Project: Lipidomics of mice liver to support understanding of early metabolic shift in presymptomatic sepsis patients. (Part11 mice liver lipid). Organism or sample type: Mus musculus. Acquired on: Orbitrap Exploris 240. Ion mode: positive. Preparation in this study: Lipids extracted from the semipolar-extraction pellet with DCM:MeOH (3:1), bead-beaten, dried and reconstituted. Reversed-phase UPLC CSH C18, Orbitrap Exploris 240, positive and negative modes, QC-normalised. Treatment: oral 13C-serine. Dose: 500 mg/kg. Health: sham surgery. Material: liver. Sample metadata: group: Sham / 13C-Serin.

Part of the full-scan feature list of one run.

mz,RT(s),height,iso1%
760.227,981,1.6e5,-
739.886,981,1.5e5,-
828.792,982,1.2e6,-
833.747,982,7.3e5,-
884.854,982,7.3e5,-
856.818,982,6.1e5,-
855.813,982,5.3e5,-
870.832,982,4.0e5,-
849.721,982,3.1e5,-
902.742,982,2.0e5,-
900.879,982,2.0e5,-
801.588,982,1.7e5,-
864.800,982,1.6e5,-
711.548,982,1.4e5,-
801.693,983,5.0e5,52
817.668,983,2.7e5,40
838.785,983,2.4e5,72
973.800,983,2.4e5,156
723.535,983,2.3e5,-
796.739,983,9.8e5,54
852.800,983,5.4e5,65
822.754,983,5.2e5,58
778.581,983,1.6e5,-
964.713,983,1.5e5,-
803.588,983,1.4e5,-
774.566,984,2.1e5,-
837.292,984,1.4e5,-
202.078,985,1.3e6,12
869.699,985,7.0e5,70
890.818,985,6.3e5,54
878.813,985,3.6e5,51
915.813,985,3.6e5,-
827.710,985,2.7e5,56
203.086,985,2.3e5,-
992.737,985,1.8e5,-
941.828,985,2.0e5,-
968.863,986,1.9e5,50
681.844,986,1.7e5,-
724.042,986,1.4e5,77
970.877,986,1.4e5,-
926.816,987,7.4e5,77
982.879,987,3.4e5,60
840.125,987,2.0e5,-
789.575,987,1.6e5,-
1174.330,987,3.2e5,-
931.773,987,3.1e5,66
947.741,987,2.5e5,67
1174.830,988,8.0e5,137
815.710,991,3.8e5,51
810.755,992,5.6e5,55
866.818,992,5.1e5,66
1294.143,992,2.6e5,101
831.684,992,1.8e5,52
1128.988,992,1.4e5,77
892.830,993,1.9e5,70
862.786,993,1.9e5,71
671.574,993,8.6e5,50
687.548,993,8.4e5,49
1320.159,993,7.5e5,89
666.619,993,5.5e5,49
369.352,993,3.7e5,32
1336.133,993,1.8e5,96
893.757,993,1.5e5,54
1315.205,993,1.4e5,115
1211.840,994,6.0e5,159
888.801,994,2.4e5,70
1211.339,994,2.1e5,-
1047.818,997,1.7e5,120
1248.849,999,3.7e5,178
850.786,1001,1.0e6,57
855.741,1001,5.7e5,61
918.848,1001,5.5e5,67
871.715,1001,2.6e5,69
892.831,1001,2.0e5,82
958.880,1001,1.2e6,64
907.772,1001,1.2e6,69
824.770,1001,1.2e6,56
897.730,1001,8.6e5,65
923.746,1001,7.1e5,57
880.832,1001,7.0e5,68
829.725,1001,7.0e5,59
906.847,1001,6.3e5,66
944.864,1001,5.1e5,61
845.700,1001,3.8e5,53
834.827,1001,1.8e5,-
930.847,1002,5.8e5,59
928.832,1002,4.4e5,78
984.895,1002,2.2e5,72
949.762,1002,1.5e5,57
933.790,1003,2.1e5,72
1285.359,1005,1.5e5,188
843.741,1009,2.1e5,52
894.849,1010,3.5e5,62
838.786,1010,3.3e5,65
1322.867,1010,2.9e5,120
1354.250,1011,5.1e5,95
696.608,1011,3.8e5,49
675.678,1012,1.4e6,51
1326.279,1012,1.0e6,93
680.634,1012,8.7e5,46
1332.320,1012,3.1e5,-
1337.264,1012,3.1e5,-
668.635,1012,2.9e5,49
1026.996,1012,2.7e5,65
740.553,1012,1.7e5,-
703.710,1012,1.6e5,-
1316.297,1012,1.6e5,99
1331.233,1013,9.5e5,91
700.595,1013,2.5e5,-
1347.206,1013,2.0e5,108
1305.217,1013,1.5e5,92
673.589,1013,1.5e5,55
1359.877,1015,1.4e5,207
852.802,1017,6.0e5,68
908.864,1017,4.0e5,61
878.817,1017,3.0e5,64
904.832,1017,2.7e5,67
909.788,1017,1.9e5,59
934.878,1017,1.8e5,62
857.757,1018,4.5e5,50
873.731,1018,2.1e5,57
883.773,1018,2.1e5,63
960.895,1018,1.8e5,62
1396.888,1020,1.4e5,149
866.817,1024,1.6e5,57
936.895,1032,2.8e5,75
880.832,1033,4.5e5,67
885.788,1033,2.6e5,66
901.762,1033,1.5e5,73
908.864,1047,3.0e5,69
964.926,1047,2.0e5,74
913.820,1047,1.7e5,60
922.880,1052,1.6e5,54
936.894,1061,1.6e5,71
1123.015,1066,3.2e5,75
1071.908,1066,2.5e5,82
1066.951,1066,2.0e5,69
473.377,1117,1.5e5,-
371.240,1135,7.0e5,-
753.063,1136,1.5e5,-
338.342,1151,2.2e5,-
372.244,1151,1.6e5,-
277.910,1152,1.6e5,-
228.105,1170,9.0e5,-
778.916,1232,1.6e5,-
774.565,1238,1.8e5,-
748.544,1239,1.4e5,-
294.939,1243,2.2e5,-
745.548,1245,1.4e5,-
740.555,1247,1.6e5,-
722.582,1247,2.1e5,-
243.942,1248,2.6e5,-
245.100,1253,2.2e5,-
643.485,1253,1.4e5,-
218.920,1255,1.7e5,-
216.923,1257,4.7e5,-
345.898,1257,1.8e5,-
488.873,1259,2.2e5,-
556.860,1259,1.8e5,-
692.835,1259,1.5e5,-
304.300,1259,3.7e5,23
420.885,1259,2.8e5,-
624.847,1259,1.9e5,-
352.898,1259,1.7e5,-
332.331,1259,1.7e5,22
217.105,1260,2.9e5,-
569.434,1260,1.5e5,-
272.944,1260,5.0e5,20
295.957,1260,5.0e5,-
612.882,1260,2.1e5,24
310.009,1260,1.5e5,-
430.914,1261,9.4e5,6
362.926,1261,6.4e5,8
702.864,1261,3.9e5,12
242.925,1261,3.6e5,-
408.919,1261,3.3e5,23
304.895,1261,2.7e5,-
838.839,1261,2.4e5,-
476.907,1261,2.3e5,20
446.888,1261,2.0e5,-
340.932,1261,1.7e5,-
498.901,1262,5.9e5,9
566.889,1262,5.9e5,8
634.876,1262,4.6e5,-
395.411,1262,3.4e5,35
770.851,1262,2.7e5,18
440.870,1262,1.7e5,-
906.826,1262,1.6e5,-
582.863,1262,1.6e5,-
514.875,1262,1.5e5,-
748.856,1262,1.5e5,-
832.820,1262,1.4e5,-
288.922,1262,8.4e5,5
492.884,1262,2.6e5,-
628.858,1262,2.4e5,-
560.871,1262,2.2e5,-
544.894,1262,2.1e5,-
696.846,1262,2.0e5,-
680.869,1262,1.7e5,25
764.833,1262,1.6e5,-
346.009,1262,1.5e5,-
356.909,1262,1.5e5,-
378.900,1262,1.4e5,-
424.897,1263,3.5e5,-
300.895,1263,2.0e5,-
220.935,1263,1.6e5,-
436.871,1264,1.5e5,-
368.883,1264,1.5e5,-
294.878,1270,1.4e5,-
